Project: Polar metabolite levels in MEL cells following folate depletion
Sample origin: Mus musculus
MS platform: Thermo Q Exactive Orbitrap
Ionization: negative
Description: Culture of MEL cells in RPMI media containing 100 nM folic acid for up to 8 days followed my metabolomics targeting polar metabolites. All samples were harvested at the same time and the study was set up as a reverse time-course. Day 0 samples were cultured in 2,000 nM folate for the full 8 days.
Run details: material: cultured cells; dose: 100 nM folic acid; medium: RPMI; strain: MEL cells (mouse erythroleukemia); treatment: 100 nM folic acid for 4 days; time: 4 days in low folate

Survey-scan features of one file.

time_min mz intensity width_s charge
1.83 293.177 6.7e6 13 1
1.83 599.323 1.1e6 17 1
1.83 597.307 9.0e5 17 1
1.83 199.171 8.3e5 11 1
1.83 277.145 7.9e5 10 1
1.88 269.140 8.7e5 9 1
1.88 582.344 8.2e5 19 1
1.90 556.329 2.0e6 19 1
1.93 185.155 7.5e5 10 1
1.95 157.124 9.6e6 7 1
1.95 498.291 6.0e5 13 1
1.98 94.981 1.0e7 42 -
1.98 165.041 5.5e6 9 1
2.00 171.140 1.3e7 10 1
2.02 143.108 8.2e6 12 1
2.07 242.177 3.0e6 7 1
2.10 448.308 7.2e5 13 1
2.14 129.092 5.8e6 6 1
2.17 231.124 1.5e6 6 -
2.19 185.028 1.6e6 12 1
2.19 237.125 1.4e6 20 1
2.19 187.008 1.1e6 9 1
2.19 254.698 8.7e5 7 3
2.19 179.036 7.3e5 6 -
2.19 241.085 6.5e5 6 -
2.22 115.077 6.2e6 6 1
2.34 129.056 4.2e6 22 1
2.53 91.022 2.4e6 6 -
2.61 91.022 3.3e6 7 1
2.63 166.055 9.6e5 77 -
2.85 144.031 9.7e5 19 1
2.92 101.061 7.3e5 29 1
2.95 166.055 1.0e6 18 -
3.04 121.041 1.1e6 12 1
3.09 121.030 8.5e6 16 1
3.19 111.009 5.6e5 16 -
3.24 353.050 3.8e6 18 1
3.44 122.968 5.8e5 104 -
3.46 89.025 9.5e5 67 -
3.46 117.020 6.7e5 28 1
3.56 87.045 6.4e5 23 1
3.61 227.068 7.9e5 16 1
3.63 111.020 5.6e6 18 1
3.63 290.064 6.0e5 16 1
3.70 168.067 1.5e6 16 1
3.73 94.981 1.2e7 26 1
3.83 122.968 5.6e5 10 -
3.95 95.980 7.1e5 264 -
3.97 111.009 9.8e5 50 -
4.14 111.009 1.0e6 7 -
4.17 94.981 1.1e7 6 -
4.29 178.051 5.6e6 28 1
4.41 94.981 1.3e7 18 -
4.41 132.013 1.3e6 22 -
4.41 166.055 1.2e6 95 -
4.41 111.009 1.2e6 16 -
4.41 75.009 8.4e5 22 -
4.41 103.004 7.0e5 23 1
4.46 87.009 1.2e6 28 1
4.49 218.104 8.8e6 42 1
4.49 117.020 1.7e6 9 -
4.56 243.081 7.3e5 41 1
4.58 94.981 1.3e7 15 -
4.58 117.020 2.7e6 6 -
4.61 76.970 6.5e5 15 -
4.61 73.030 6.1e5 33 1
4.65 89.025 2.9e6 22 -
4.68 117.020 3.1e6 6 1
4.68 115.071 1.2e6 16 1
4.68 161.010 1.0e6 32 1
4.68 221.031 7.7e5 36 1
4.68 132.013 7.1e5 9 -
4.70 189.005 2.5e6 23 1
4.70 379.017 1.6e6 19 1
4.70 111.009 1.2e6 17 -
4.78 94.981 1.2e7 7 -
4.82 89.025 2.7e6 14 -
4.82 111.009 1.3e6 7 -
4.82 95.980 7.1e5 9 -
4.90 164.072 6.5e6 19 1
4.90 170.092 7.9e5 19 1
4.92 173.096 8.2e5 17 -
4.94 174.099 9.9e6 19 -
4.99 111.009 1.3e6 10 -
5.02 95.980 6.3e5 9 -
5.02 85.030 6.3e5 111 -
5.16 76.970 6.0e5 49 -
5.19 172.958 1.3e6 17 -
5.19 166.055 1.2e6 90 1
5.19 122.968 6.2e5 9 -
5.24 89.025 3.2e6 10 -
5.26 111.009 1.3e6 18 -
5.36 89.025 1.1e7 7 -
5.43 111.009 1.4e6 12 -
5.48 89.024 2.4e7 9 -
5.48 294.994 8.2e5 88 -
5.53 111.009 1.4e6 4 -
5.53 144.031 5.8e5 81 -
5.55 89.025 3.5e7 19 1
5.55 130.088 3.3e7 19 1
5.55 137.105 7.6e6 19 1
5.55 85.030 6.8e5 39 -
5.55 99.009 6.0e5 25 -
5.57 111.009 1.5e6 6 -
5.57 128.036 6.7e5 20 -
5.60 100.986 1.7e6 16 -
5.67 89.025 3.5e7 14 1
5.74 94.981 8.4e6 19 -
5.86 160.062 9.9e5 36 1
5.89 100.986 1.5e6 10 -
5.89 208.986 5.8e5 206 -
5.91 85.030 7.7e5 12 -
5.93 128.036 2.8e6 27 1
6.01 89.025 3.4e7 22 1
6.03 131.091 1.6e6 19 1
6.10 85.030 1.1e6 11 -
6.12 90.028 1.1e6 33 -
6.12 145.015 8.7e5 13 -
6.17 142.999 1.6e6 9 -
6.17 90.028 1.0e6 7 -
6.22 112.988 2.0e6 7 -
6.24 130.023 1.4e6 23 -
6.24 87.009 5.7e5 14 -
6.27 83.014 5.9e5 33 -
6.29 142.999 2.2e6 7 -
6.34 99.009 3.1e6 17 -
6.34 365.038 1.5e6 33 1
6.34 390.038 6.1e5 26 -
6.36 191.020 1.8e7 52 1
6.36 233.031 9.9e6 74 1
6.36 190.036 5.1e6 36 1
6.36 347.027 4.8e6 35 1
6.36 111.009 4.5e6 26 1
6.36 391.034 2.4e6 23 1
6.36 102.020 1.2e6 16 1
6.36 177.041 1.0e6 85 1
6.36 381.033 8.3e5 30 1
6.36 364.053 8.3e5 35 1
6.36 101.025 6.2e5 107 -
6.39 89.025 3.4e7 26 -
6.39 129.020 2.7e7 43 1
6.39 173.010 8.9e6 42 1
6.39 383.048 3.9e6 30 1
6.39 112.988 3.0e6 13 1
6.39 145.015 1.5e6 27 1
6.39 189.005 1.4e6 40 1
6.39 203.083 9.1e5 20 1
6.39 117.020 7.8e5 56 -
6.41 226.997 6.1e6 55 1
6.41 289.038 4.6e6 29 1
6.41 85.030 2.0e6 24 1
6.41 154.058 1.5e6 23 -
6.41 288.042 1.2e6 30 -
6.44 187.042 9.3e6 55 -
6.44 148.044 1.5e6 23 1
6.44 87.009 6.3e5 19 -
6.46 94.981 2.1e6 19 -
6.46 163.025 5.9e5 58 1
6.58 111.009 3.3e6 17 -
6.58 186.046 2.4e6 56 -
6.58 112.988 1.8e6 10 -
6.58 119.035 7.8e5 17 -
6.58 188.046 6.7e5 55 1
6.60 89.025 3.0e7 16 -
6.63 85.030 1.3e6 23 -
6.65 112.988 1.7e6 36 -
6.68 222.099 1.0e6 17 1
6.68 145.015 9.4e5 35 -
6.68 119.035 8.1e5 10 -
6.68 141.017 7.2e5 25 -
6.73 94.981 1.5e6 12 -
6.73 155.002 1.2e6 59 -
6.80 89.025 1.4e7 10 -
6.90 94.981 1.2e6 7 -
6.92 111.009 1.9e6 13 -
6.94 94.981 1.1e6 6 -
7.06 89.025 4.4e6 16 -
7.10 141.017 1.4e6 27 1
7.10 155.002 1.3e6 27 -
7.13 142.999 1.6e6 23 -
7.13 201.026 1.1e6 24 -
7.13 119.035 1.1e6 12 1
7.17 302.053 1.3e6 12 1
7.21 128.036 2.8e7 9 1
7.21 320.063 2.5e6 12 1
7.25 350.110 3.1e6 9 1
7.25 146.046 2.9e6 12 1
7.25 155.010 1.1e6 9 -
7.25 309.074 9.9e5 9 1
7.25 260.078 8.8e5 9 -
7.25 203.020 7.8e5 9 -
7.25 203.068 6.8e5 9 -
7.25 111.020 5.6e5 9 -
7.29 254.016 1.8e7 48 1
7.29 236.005 3.8e6 40 1
7.29 122.086 2.7e6 11 -
7.29 116.072 2.5e6 11 1
7.29 157.026 1.2e6 9 1
7.29 100.986 1.1e6 9 -
7.29 349.054 5.8e5 11 1
7.33 87.009 7.2e5 11 -
7.36 120.070 9.0e5 9 -
7.36 173.057 6.6e5 14 -
7.40 130.023 9.7e5 16 -
7.44 94.981 6.2e6 14 -
7.44 120.070 1.5e6 11 -
7.44 391.034 1.1e6 27 1
7.44 87.009 6.9e5 7 -
7.48 191.020 2.2e7 71 1
7.48 114.056 1.6e7 16 1
7.52 111.009 2.1e6 21 -
7.55 100.986 1.4e6 25 -
7.59 166.055 8.3e5 78 -
7.63 87.009 7.6e5 11 -
7.67 180.067 7.4e6 16 1
7.67 159.030 5.8e5 16 1
7.71 190.094 4.1e6 16 -
7.71 105.020 1.3e6 9 -
7.75 347.027 1.1e6 67 -
7.75 145.015 8.6e5 34 -
7.90 94.981 7.6e6 32 -
7.90 99.009 1.1e6 12 -
7.90 87.009 8.5e5 14 -
7.94 383.048 3.3e6 74 1
7.94 403.557 2.5e6 16 2
7.94 254.698 1.3e6 16 3
7.94 808.125 1.0e6 16 1
8.05 130.015 8.5e5 51 -
8.17 99.009 1.1e6 9 -
8.17 101.025 6.2e5 42 -
8.21 87.009 8.3e5 9 -
8.28 287.053 4.7e6 16 1
8.36 381.032 6.2e5 74 -
8.40 99.009 1.6e6 12 -
8.40 403.030 7.7e5 14 1
8.44 245.044 1.3e7 14 1
8.44 94.981 8.3e6 32 -
8.44 211.002 7.4e6 12 1
8.44 163.025 2.3e6 21 1
8.48 165.041 1.1e7 12 1
8.48 279.054 4.7e6 12 1
8.48 252.055 2.8e6 21 1
8.48 335.044 2.2e6 12 1
8.48 309.064 1.7e6 9 -
8.48 278.057 1.2e6 12 -
8.52 135.030 3.4e7 12 1
8.52 96.970 9.1e6 7 -
8.52 327.058 3.3e6 12 -
8.52 272.944 9.6e5 14 -
8.52 270.946 9.2e5 14 -
8.55 111.009 4.2e6 9 -
8.55 199.002 8.4e5 14 -
8.55 197.808 5.8e5 14 -
8.59 92.928 1.2e6 7 -
8.59 227.008 1.1e6 11 -
8.63 99.009 5.7e6 14 -
8.63 89.025 2.1e6 32 -
8.63 94.925 1.6e6 9 -
8.63 294.994 7.5e5 14 -
8.63 330.920 5.9e5 11 1
8.67 105.020 1.3e6 9 -
8.71 94.981 2.9e6 11 -
8.71 128.893 1.4e6 14 -
8.71 130.890 1.4e6 14 -
8.71 326.066 1.3e6 14 1
8.71 290.089 9.2e5 14 -
8.71 132.887 6.3e5 14 -
8.74 145.015 5.8e7 16 1
8.74 92.928 2.3e6 14 -
8.74 115.004 1.4e6 20 -
8.74 214.997 1.4e6 18 -
8.74 180.991 1.1e6 18 -
8.74 144.007 7.2e5 16 -
8.78 96.970 2.9e7 11 -
8.78 128.036 7.0e6 20 1
8.78 89.025 2.8e6 9 -
8.78 208.935 2.2e6 11 -
8.78 117.020 1.5e6 83 -
8.78 72.943 9.2e5 14 -
8.78 210.932 8.5e5 14 -
8.82 215.033 6.7e7 11 1
8.82 147.030 9.5e6 52 1
8.82 118.051 8.2e6 11 1
8.82 111.009 4.8e6 11 -
8.82 244.023 3.9e6 18 1
8.82 308.100 2.3e6 11 1
8.82 87.009 2.2e6 27 -
8.82 174.041 1.6e6 16 -
8.82 378.099 1.5e6 14 1
8.82 130.015 1.4e6 25 -
8.82 130.051 1.3e6 7 -
8.82 170.834 7.1e5 20 -
8.82 439.150 7.0e5 16 -
8.82 88.004 6.9e5 27 -
8.82 347.076 6.7e5 11 -
8.82 70.946 5.9e5 14 -
8.86 226.997 1.9e8 27 1
8.86 208.986 2.4e7 27 1
8.86 173.010 2.0e7 32 1
8.86 142.999 1.7e7 25 1
8.86 129.020 1.4e7 52 -
8.86 98.967 1.3e7 25 -
8.86 226.013 9.2e6 25 1
8.86 99.009 7.7e6 11 1
8.86 154.063 5.8e6 16 1
8.86 163.074 3.8e6 14 -
8.86 112.988 3.3e6 27 -
8.86 206.031 2.2e6 27 -
8.86 85.030 1.9e6 41 -
8.86 123.062 1.6e6 14 -
8.86 245.008 1.5e6 23 -
8.86 166.028 1.5e6 11 -
8.86 161.010 1.3e6 30 -
8.86 247.005 6.0e5 23 -
8.89 292.073 3.3e7 14 1
8.89 242.080 1.1e7 14 1
8.89 367.106 7.0e5 20 -
8.93 549.176 1.0e6 11 -
8.93 132.868 8.9e5 34 -
8.93 197.808 8.5e5 11 -
8.93 664.121 7.2e5 16 1
8.93 195.811 6.4e5 9 -
8.97 318.097 2.4e7 11 1
8.97 171.007 1.6e7 11 1
8.97 88.041 4.8e6 7 -
8.97 256.096 2.5e6 11 1
8.97 197.022 2.3e6 11 1
8.97 382.552 1.1e6 16 -
8.97 84.009 6.0e5 96 -
9.01 130.051 3.0e7 11 1
9.01 211.002 2.6e6 16 1
9.01 195.051 9.4e5 14 -
9.08 88.041 1.3e7 11 1
9.08 117.020 1.1e6 9 -
9.08 254.016 7.3e5 18 1
9.12 379.070 1.5e6 25 1
9.12 161.046 5.6e5 23 -
9.16 383.048 3.5e6 20 -
9.16 179.057 1.5e6 20 1
9.16 101.025 1.4e6 48 1
9.16 71.014 9.4e5 50 -
9.16 100.986 8.3e5 25 -
9.16 401.059 7.8e5 18 -
9.16 119.035 6.2e5 36 -
9.16 381.032 5.7e5 14 -
9.20 94.981 7.3e6 27 -
9.20 346.057 5.2e6 11 1
9.20 89.025 3.7e6 32 -
9.20 130.015 9.5e5 23 -
9.23 111.009 2.6e6 34 -
9.23 165.020 8.6e5 25 -
9.23 698.084 5.6e5 11 1
9.27 145.062 3.1e7 9 1
9.27 662.105 1.3e7 11 1
9.27 540.055 4.6e6 11 1
9.27 307.034 1.1e6 11 -
9.27 294.030 8.8e5 11 -
9.27 167.044 5.9e5 7 -
9.31 375.039 3.0e6 11 -
9.31 365.037 2.0e6 14 -
9.31 127.052 1.2e6 11 -
9.31 393.049 1.1e6 9 -
9.31 218.067 1.0e6 11 -
9.31 123.902 7.5e5 11 -
9.35 838.142 5.2e6 11 1
9.39 115.004 4.2e7 7 -
9.39 368.057 2.2e6 20 1
9.39 102.020 8.3e5 29 -
9.42 359.044 2.9e7 48 -
9.42 175.087 1.3e7 16 -
9.42 87.009 1.3e7 9 -
9.42 174.018 1.3e7 32 -
9.42 174.948 1.1e7 11 -
9.42 358.048 7.3e6 48 -
9.42 374.043 3.1e6 25 -
9.42 112.988 2.3e6 11 -
9.42 354.066 1.9e6 23 -
9.42 174.983 1.7e6 20 -
9.46 175.015 1.3e7 16 -
9.46 71.014 2.9e6 11 -
9.46 99.009 2.0e6 34 -
9.46 85.030 2.0e6 20 -
9.46 350.050 1.7e6 14 -
9.46 86.001 1.6e6 16 -
9.46 438.120 9.5e5 9 -
9.50 175.017 4.2e7 14 -
9.50 174.962 1.2e7 14 -
9.50 175.012 7.3e6 16 -
9.50 175.010 5.7e6 23 -
9.54 115.004 7.7e7 20 1
9.54 175.035 1.5e7 32 -
9.54 175.103 1.0e7 18 -
9.54 131.046 8.4e6 14 -
9.54 360.047 4.9e6 45 -
9.54 175.051 3.9e6 14 -
9.54 389.014 2.2e6 23 -
9.54 549.059 1.9e6 23 -
9.54 101.025 1.6e6 18 -
9.57 175.025 5.9e9 25 1
9.57 351.058 4.3e8 23 1
